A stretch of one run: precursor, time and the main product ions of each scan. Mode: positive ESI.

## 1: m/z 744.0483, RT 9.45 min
(742.499 851),(679.460 518),(621.415 622),(563.377 731),(505.333 755),(447.294 999),(389.251 919),(175.132 547),(117.091 930),(115.076 659)

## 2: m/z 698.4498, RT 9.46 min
(698.453 999),(675.947 84),(675.457 52),(665.594 57),(384.328 233),(337.105 77),(117.093 136),(108.088 50)

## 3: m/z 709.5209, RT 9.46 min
(563.379 101),(447.293 127),(366.140 361),(365.136 999),(233.175 124),(175.134 142),(166.128 139),(137.106 127),(117.091 145),(108.086 207)

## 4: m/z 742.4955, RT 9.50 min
(742.497 999),(679.468 87),(563.375 123),(505.333 115),(447.294 120),(445.282 65),(389.252 93),(175.132 76),(117.092 89),(115.076 116)

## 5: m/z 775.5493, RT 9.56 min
(737.502 457),(679.462 656),(621.419 750),(563.379 743),(505.335 905),(447.293 999),(389.251 811),(233.175 388),(175.133 674),(117.092 843)

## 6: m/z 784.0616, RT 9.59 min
(725.822 678),(679.460 539),(621.423 697),(563.378 765),(505.332 608),(447.289 999),(389.253 677),(233.174 505),(175.133 623),(117.092 633)

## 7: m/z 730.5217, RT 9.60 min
(728.973 153),(728.474 373),(727.975 740),(727.472 999),(233.175 106),(175.134 219),(137.107 146),(117.091 257),(115.075 155),(108.088 155)

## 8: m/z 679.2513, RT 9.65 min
(677.407 30),(381.382 21),(367.146 39),(366.140 221),(365.137 999),(339.113 18),(338.110 105),(337.104 544)

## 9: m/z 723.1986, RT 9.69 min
(233.172 424),(175.134 999),(157.122 260),(117.090 957),(115.074 180),(108.087 558),(101.094 180),(99.082 374),(87.045 154)

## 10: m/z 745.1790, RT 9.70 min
(745.180 999),(743.483 41),(742.497 41),(679.463 39),(496.326 44),(467.307 47),(447.290 42),(438.285 71),(409.269 38),(175.133 92)

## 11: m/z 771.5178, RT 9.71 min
(771.519 999),(737.510 77),(679.461 88),(561.364 79),(505.336 108),(447.289 124),(389.251 153),(175.133 120),(117.090 74),(115.075 89)

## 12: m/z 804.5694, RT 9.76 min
(745.179 459),(737.503 585),(679.464 479),(621.418 717),(563.377 835),(505.334 829),(447.294 999),(389.250 772),(175.132 638),(117.092 670)

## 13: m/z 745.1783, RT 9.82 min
(745.179 999),(737.501 23),(525.353 27),(505.336 27),(447.294 29),(438.290 35),(409.274 50),(380.246 38),(186.127 26),(157.103 36)

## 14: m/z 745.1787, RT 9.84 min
(745.179 999),(737.516 30),(679.463 27),(621.419 28),(525.349 28),(496.335 53),(467.305 58),(447.295 34),(409.270 43),(117.090 27)

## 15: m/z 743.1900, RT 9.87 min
(737.506 565),(621.414 713),(525.342 525),(496.831 555),(467.310 730),(447.294 730),(438.287 612),(409.770 696),(409.265 673),(380.246 999)

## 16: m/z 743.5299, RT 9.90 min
(679.460 563),(505.329 556),(496.331 810),(467.810 598),(467.312 853),(447.289 563),(438.292 999),(380.247 752),(342.224 482),(186.124 482)

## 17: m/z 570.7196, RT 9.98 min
(570.718 999),(563.381 39),(447.300 30),(389.250 30),(261.131 34),(249.062 42),(233.116 29),(232.115 33),(203.090 45),(174.074 60)

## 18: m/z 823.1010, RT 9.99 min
(233.174 664),(175.132 996),(166.127 299),(157.123 544),(137.106 436),(117.092 999),(115.076 610),(108.086 899),(99.081 470),(87.045 175)

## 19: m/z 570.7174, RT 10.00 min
(570.716 999),(539.281 30),(447.285 31),(389.251 44),(337.114 27),(232.115 36),(204.092 36),(203.095 46),(175.067 24),(174.072 88)

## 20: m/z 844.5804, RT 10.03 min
(844.581 999),(737.509 17),(679.463 13),(621.416 31),(563.376 16),(505.333 23),(447.291 17),(331.214 13),(186.126 21),(117.091 16)

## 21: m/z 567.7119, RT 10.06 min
(565.735 342),(447.294 299),(310.311 999),(290.158 338),(282.277 774),(249.062 361),(232.109 490),(204.090 428),(174.070 571),(161.081 327)

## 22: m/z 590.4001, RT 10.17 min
(590.400 999),(481.225 17),(447.292 17),(389.250 20),(232.115 29),(209.030 23),(204.092 24),(175.068 16),(174.073 26),(117.092 25)

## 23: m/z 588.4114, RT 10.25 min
(586.046 293),(558.023 999),(447.296 243),(389.254 192),(371.236 161),(261.132 248),(232.117 309),(203.093 530),(175.072 267),(174.071 479)

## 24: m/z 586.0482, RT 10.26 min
(558.021 999),(525.349 348),(467.308 491),(447.291 869),(438.286 682),(409.770 380),(409.267 703),(389.254 650),(380.247 718),(232.115 364)

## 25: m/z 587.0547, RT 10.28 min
(563.379 168),(558.017 999),(505.341 136),(475.982 143),(447.293 147),(438.284 164),(393.971 137),(389.253 183),(232.117 131),(174.073 348)

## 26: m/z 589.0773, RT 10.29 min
(587.059 164),(586.047 439),(559.030 213),(558.019 999),(249.069 195),(175.131 131),(174.073 227),(161.081 225),(155.077 187),(117.090 191)

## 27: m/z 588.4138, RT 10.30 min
(586.041 165),(563.390 129),(559.021 118),(558.017 999),(475.993 146),(365.146 112),(175.133 213),(175.072 154),(155.078 139),(115.076 140)

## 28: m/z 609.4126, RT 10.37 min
(609.414 999),(563.373 16),(539.270 14),(505.331 16),(447.282 24),(389.252 27),(249.060 18),(232.111 31),(203.090 18),(155.082 23)

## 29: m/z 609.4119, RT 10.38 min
(609.413 999),(563.374 18),(505.338 25),(497.337 16),(447.294 29),(261.136 23),(233.111 18),(203.093 25),(174.072 29),(117.091 19)

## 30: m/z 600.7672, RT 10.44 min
(525.351 348),(505.334 480),(467.308 550),(447.292 999),(438.289 604),(409.769 406),(409.267 730),(389.251 550),(380.245 646),(117.091 418)

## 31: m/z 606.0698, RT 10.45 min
(496.832 559),(467.809 546),(448.293 543),(447.292 999),(438.789 543),(409.266 628),(389.253 648),(380.241 555),(232.114 573),(117.090 510)

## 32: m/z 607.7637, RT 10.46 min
(563.379 766),(505.337 650),(447.293 999),(389.254 429),(249.061 424),(232.112 846),(203.092 463),(175.071 614),(174.072 562),(155.078 899)

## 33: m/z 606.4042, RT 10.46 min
(505.338 589),(467.308 532),(447.289 741),(409.266 634),(389.250 711),(380.245 575),(232.115 754),(203.094 999),(174.072 586),(155.080 518)

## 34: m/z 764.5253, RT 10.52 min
(764.523 999),(554.373 38),(525.858 52),(525.354 50),(467.312 42),(438.789 44),(438.288 80),(351.228 42),(203.087 38),(99.081 63)

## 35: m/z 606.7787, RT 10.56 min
(447.292 484),(365.140 312),(233.175 267),(203.092 280),(175.134 999),(174.071 500),(155.077 321),(117.091 936),(115.076 356),(87.044 554)

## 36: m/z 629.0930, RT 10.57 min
(629.095 999),(621.416 37),(563.376 22),(505.344 19),(447.287 34),(438.289 18),(409.269 28),(389.252 31),(204.091 22),(203.093 33)

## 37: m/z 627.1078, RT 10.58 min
(625.036 123),(624.034 999),(623.032 90),(621.423 28),(560.025 36),(542.012 116),(505.332 40),(447.299 32),(389.250 30),(203.094 27)

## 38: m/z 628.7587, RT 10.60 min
(628.760 999),(621.417 50),(563.377 23),(505.337 33),(447.293 29),(438.283 20),(389.250 27),(313.196 20),(232.113 23),(117.093 32)

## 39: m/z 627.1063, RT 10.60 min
(625.038 160),(624.035 999),(623.943 30),(623.031 97),(621.419 46),(542.013 73),(505.335 37),(447.296 50),(389.251 30),(203.093 33)

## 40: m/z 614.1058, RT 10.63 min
(563.381 290),(505.339 434),(447.295 360),(175.133 410),(157.122 338),(137.107 533),(117.091 617),(115.075 359),(108.086 999),(87.045 349)

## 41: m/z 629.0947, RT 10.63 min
(629.095 999),(621.419 28),(563.375 27),(505.335 21),(467.302 16),(447.293 32),(438.289 20),(409.271 25),(389.250 25),(380.243 18)

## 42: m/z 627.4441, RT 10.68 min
(625.038 200),(624.033 999),(621.418 115),(542.013 94),(505.333 140),(467.307 77),(447.293 133),(389.249 93),(232.114 117),(174.073 87)

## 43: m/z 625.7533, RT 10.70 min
(624.034 190),(623.033 999),(622.029 915),(558.016 55),(541.010 88),(540.007 150),(478.991 37),(477.989 66),(475.994 51),(393.971 50)

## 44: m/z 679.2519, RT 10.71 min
(677.413 54),(367.146 60),(366.142 223),(365.137 999),(339.116 32),(338.106 115),(337.104 435),(337.060 29),(290.876 29),(288.881 34)

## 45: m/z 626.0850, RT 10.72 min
(624.035 201),(623.032 999),(622.030 97),(559.020 34),(541.009 95),(540.005 30),(478.991 33),(477.991 17),(476.996 17),(393.973 20)

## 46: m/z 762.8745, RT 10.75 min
(621.418 430),(554.372 424),(467.312 535),(447.293 446),(290.155 397),(261.136 421),(232.115 999),(186.124 403),(175.134 722),(117.091 538)

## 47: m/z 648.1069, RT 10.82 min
(648.107 999),(621.421 33),(505.330 38),(447.289 27),(438.287 41),(409.267 44),(380.250 39),(338.112 41),(337.104 229),(117.092 44)

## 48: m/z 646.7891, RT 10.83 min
(563.380 246),(496.330 249),(467.311 334),(447.292 401),(438.290 373),(409.769 241),(409.270 372),(389.253 280),(380.244 261),(337.104 999)

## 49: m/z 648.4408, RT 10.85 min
(648.442 999),(621.420 31),(563.376 30),(505.333 28),(467.308 24),(447.291 32),(438.290 31),(409.267 31),(389.251 32),(337.104 121)

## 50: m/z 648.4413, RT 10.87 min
(648.441 999),(621.421 38),(563.375 24),(505.343 24),(467.310 26),(447.295 32),(438.287 23),(409.267 23),(389.252 37),(337.106 106)

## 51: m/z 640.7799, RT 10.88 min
(505.337 619),(496.330 561),(467.310 823),(447.292 999),(438.288 901),(409.266 850),(389.254 782),(380.247 694),(351.225 460),(117.091 485)

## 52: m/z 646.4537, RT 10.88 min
(621.421 637),(563.380 841),(505.332 872),(467.310 655),(447.294 845),(438.284 630),(409.267 826),(389.252 650),(380.245 624),(337.102 999)

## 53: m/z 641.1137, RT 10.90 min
(525.352 507),(505.335 621),(467.309 690),(447.294 868),(438.790 541),(438.286 710),(409.268 999),(389.249 606),(380.245 575),(117.091 522)

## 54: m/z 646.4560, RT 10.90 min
(621.421 622),(563.376 893),(505.337 613),(496.328 632),(467.309 696),(447.291 999),(438.288 640),(409.267 625),(389.251 910),(337.104 619)

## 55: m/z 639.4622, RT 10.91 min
(525.350 413),(505.337 555),(496.332 697),(467.310 723),(447.292 839),(438.286 999),(409.268 932),(389.249 525),(380.247 604),(117.092 427)

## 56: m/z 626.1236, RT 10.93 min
(624.034 186),(623.032 999),(622.030 107),(559.021 27),(541.007 106),(540.007 25),(478.997 30),(477.989 21),(476.997 19),(393.970 19)

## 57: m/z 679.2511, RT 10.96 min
(677.415 75),(367.141 25),(366.138 240),(365.137 999),(338.110 110),(337.104 489),(290.881 32),(288.879 59),(270.871 32)

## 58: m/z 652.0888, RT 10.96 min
(649.778 58),(649.443 184),(649.109 530),(648.774 999),(648.441 727),(648.111 58),(621.415 21),(563.384 17),(338.109 56),(337.106 301)

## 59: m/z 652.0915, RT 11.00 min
(649.777 62),(649.448 152),(649.109 463),(648.776 999),(648.440 686),(648.107 53),(621.421 23),(338.107 69),(337.105 357),(203.093 21)

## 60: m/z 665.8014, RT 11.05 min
(663.470 596),(621.423 715),(563.363 545),(505.334 699),(503.323 565),(447.297 999),(389.251 577),(380.247 746),(371.242 656),(117.092 707)

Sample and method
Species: Homo sapiens
Acquired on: maXis
Preparation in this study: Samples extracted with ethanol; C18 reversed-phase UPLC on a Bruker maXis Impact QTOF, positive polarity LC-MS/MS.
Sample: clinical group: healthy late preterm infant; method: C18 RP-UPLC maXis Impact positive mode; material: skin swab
